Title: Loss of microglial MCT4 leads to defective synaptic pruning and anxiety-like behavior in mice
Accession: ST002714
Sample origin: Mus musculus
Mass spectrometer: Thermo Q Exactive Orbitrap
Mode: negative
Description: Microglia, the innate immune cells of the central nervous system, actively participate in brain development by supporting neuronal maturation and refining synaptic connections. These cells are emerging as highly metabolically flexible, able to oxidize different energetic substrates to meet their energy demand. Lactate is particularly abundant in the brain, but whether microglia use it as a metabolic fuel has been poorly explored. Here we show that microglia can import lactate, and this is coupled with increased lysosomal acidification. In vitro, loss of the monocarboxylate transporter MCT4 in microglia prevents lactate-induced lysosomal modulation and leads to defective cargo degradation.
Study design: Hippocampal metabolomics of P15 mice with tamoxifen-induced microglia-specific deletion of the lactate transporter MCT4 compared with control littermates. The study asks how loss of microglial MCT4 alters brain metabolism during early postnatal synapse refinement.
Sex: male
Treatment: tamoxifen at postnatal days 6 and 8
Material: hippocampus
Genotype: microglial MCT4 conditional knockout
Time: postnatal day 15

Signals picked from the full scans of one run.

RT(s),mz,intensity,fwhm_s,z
41,142.997,2.9e5,2,-
41,225.098,1.3e5,2,-
41,151.025,1.2e6,1,1
41,116.070,1.0e6,2,1
41,316.034,9.5e5,2,1
41,304.078,5.5e5,2,1
41,147.029,3.0e5,3,1
41,101.023,1.8e5,5,-
41,239.114,1.2e5,1,-
42,267.073,4.7e6,2,-
42,129.018,2.8e6,2,1
42,243.062,2.6e6,2,-
42,173.008,2.3e6,2,1
42,111.007,1.8e6,2,1
42,180.065,1.5e6,2,-
42,71.012,1.2e6,2,1
42,226.996,1.1e6,2,1
42,111.018,9.7e5,2,-
42,242.078,5.7e5,2,-
42,85.028,5.7e5,2,-
42,121.028,5.7e5,2,1
42,145.013,4.5e5,2,-
42,233.030,4.0e5,2,-
42,219.014,3.8e5,2,1
42,347.025,3.5e5,2,-
42,392.088,2.8e5,2,-
42,270.986,2.7e5,2,-
42,368.076,2.5e5,2,-
42,365.035,2.5e5,2,-
42,237.025,2.0e5,2,-
42,205.034,1.8e5,2,-
42,322.089,1.8e5,2,-
42,383.046,1.4e5,2,-
42,303.083,1.3e5,2,-
42,288.996,1.1e5,2,-
42,100.011,1.0e5,2,-
42,130.086,1.2e6,3,1
43,71.012,4.0e5,2,-
43,134.893,2.2e5,3,-
44,116.927,6.4e5,6,-
44,94.979,6.2e5,5,-
44,152.043,1.5e5,3,-
44,202.986,1.3e5,6,-
44,290.945,1.1e5,3,-
45,162.959,1.6e5,2,-
45,100.984,1.5e5,2,-
45,204.912,1.2e5,2,-
45,178.933,1.1e5,1,-
45,145.097,5.9e5,5,1
45,84.989,5.6e5,3,-
45,234.923,2.4e5,2,-
45,206.928,2.1e5,2,-
45,190.954,1.7e5,2,-
45,218.949,1.6e5,2,-
45,152.977,1.5e5,2,-
45,232.965,1.1e5,2,-
45,141.016,6.1e6,2,-
45,112.984,2.3e6,6,1
45,99.005,5.9e5,5,-
45,128.979,1.8e5,2,-
45,248.939,1.7e5,2,-
45,166.993,1.7e5,3,-
45,250.897,1.4e5,2,-
45,264.913,1.1e5,3,-
45,213.085,1.1e5,4,-
46,156.990,2.7e6,2,-
46,181.008,1.2e5,4,-
47,196.982,1.1e5,4,-
47,362.948,9.9e4,4,-
47,223.019,4.1e5,3,1
47,209.004,3.1e5,3,1
47,291.007,1.5e5,3,-
47,194.988,1.4e5,4,-
47,305.023,1.3e5,3,-
47,403.000,9.9e4,3,1
48,141.015,1.0e7,2,1
48,127.000,6.6e6,4,1
48,238.993,4.4e5,3,1
48,306.981,3.8e5,3,1
48,224.978,3.6e5,3,1
48,320.997,3.6e5,3,1
48,404.958,2.7e5,3,1
48,292.966,2.2e5,4,1
48,418.974,2.1e5,3,1
48,390.942,1.8e5,3,1
48,388.984,1.5e5,3,1
48,502.935,1.2e5,2,1
48,156.990,5.8e6,3,1
48,142.974,3.4e6,3,1
48,322.955,4.0e5,3,1
48,336.971,4.0e5,3,1
48,420.932,2.6e5,3,1
48,352.945,2.2e5,3,1
48,308.939,2.0e5,3,1
48,434.947,1.9e5,2,1
48,406.916,1.8e5,3,-
48,210.962,1.7e5,4,-
48,254.967,1.6e5,3,1
48,436.906,1.2e5,3,-
48,338.929,2.3e5,3,1
48,240.952,1.4e5,3,-
48,324.913,1.4e5,3,-
48,378.921,1.2e5,4,-
49,128.958,2.0e6,6,1
49,114.979,2.7e5,7,-
49,158.969,1.6e5,6,-
50,135.030,8.1e5,3,1
50,144.953,2.9e5,4,-
50,180.066,1.2e5,3,1
50,100.963,4.0e5,4,-
50,243.062,2.3e5,6,1
50,250.897,2.2e5,3,-
50,173.103,1.4e5,5,1
50,266.872,1.3e5,3,-
50,222.902,1.2e5,3,-
50,234.923,1.1e5,3,-
51,130.086,6.7e5,4,1
51,116.958,1.6e5,7,-
51,220.886,1.2e5,5,-
51,236.861,1.2e5,4,-
51,160.948,1.2e5,4,-
55,94.979,6.2e5,7,-
57,116.927,7.0e5,2,-
58,267.073,1.1e6,3,1
59,83.023,5.8e5,7,-
60,116.927,7.1e5,5,-
63,164.070,4.0e5,3,-
63,146.960,2.6e5,10,-
63,94.979,7.0e5,7,-
63,160.976,2.3e5,18,-
63,109.039,1.3e5,56,-
63,98.023,1.0e5,16,-
65,94.979,6.7e5,8,-
65,194.905,1.5e5,39,-
66,164.070,2.5e5,4,-
67,83.023,5.9e5,6,-
68,164.070,3.8e5,2,-
68,146.960,2.8e5,6,-
69,134.893,1.4e5,39,-
70,116.927,7.7e5,2,-
70,98.023,1.0e5,7,-
74,164.070,5.0e5,6,1
74,146.960,2.9e5,7,-
75,116.927,7.7e5,8,-
75,83.023,6.1e5,6,1
75,103.013,1.1e5,53,-
75,115.050,1.0e5,46,-
75,98.023,1.1e5,7,1
79,141.016,1.7e5,11,-
81,83.024,4.5e5,3,-
83,116.927,7.5e5,22,-
83,94.979,6.6e5,5,-
83,160.976,2.6e5,11,-
88,90.970,1.0e5,46,-
91,94.979,6.2e5,6,-
94,146.960,3.7e5,20,-
95,174.955,5.1e5,31,-
97,174.991,1.2e5,52,-
97,118.965,1.6e5,48,-
99,83.023,5.2e5,9,-
99,160.976,3.1e5,17,1
99,146.960,4.8e5,9,-
99,172.993,2.0e5,32,-
100,89.023,1.2e5,12,-
101,158.977,1.4e5,15,1
101,134.046,3.9e5,2,1
102,106.040,2.3e5,6,1
102,203.082,1.3e6,2,1
102,213.963,5.9e5,2,-
103,213.015,1.7e5,2,-
103,168.988,4.2e5,2,-
103,212.978,2.3e5,2,-
103,221.081,1.6e5,2,-
103,115.919,1.0e5,11,-
104,115.075,3.6e5,2,1
104,171.102,1.9e5,3,1
104,149.060,1.9e5,2,-
105,248.079,1.2e6,2,2
105,117.927,1.6e5,14,1
105,497.167,1.1e5,2,-
105,255.088,1.0e5,2,-
106,116.927,1.2e6,15,-
107,112.984,6.0e5,12,1
107,275.054,4.3e5,6,-
107,141.016,2.9e5,22,-
107,277.051,1.6e5,6,-
107,362.969,1.0e5,1,-
107,174.955,1.9e6,5,1
107,287.080,3.5e5,6,1
107,287.087,1.0e5,6,-
107,188.971,2.1e6,5,1
107,202.987,1.9e6,4,1
107,299.044,8.8e5,5,-
107,426.967,4.9e5,2,-
107,187.009,2.1e5,5,-
107,201.025,1.6e5,3,1
108,217.002,1.4e6,4,1
108,342.000,2.0e5,4,-
108,297.134,1.6e5,2,1
108,343.139,1.4e5,2,1
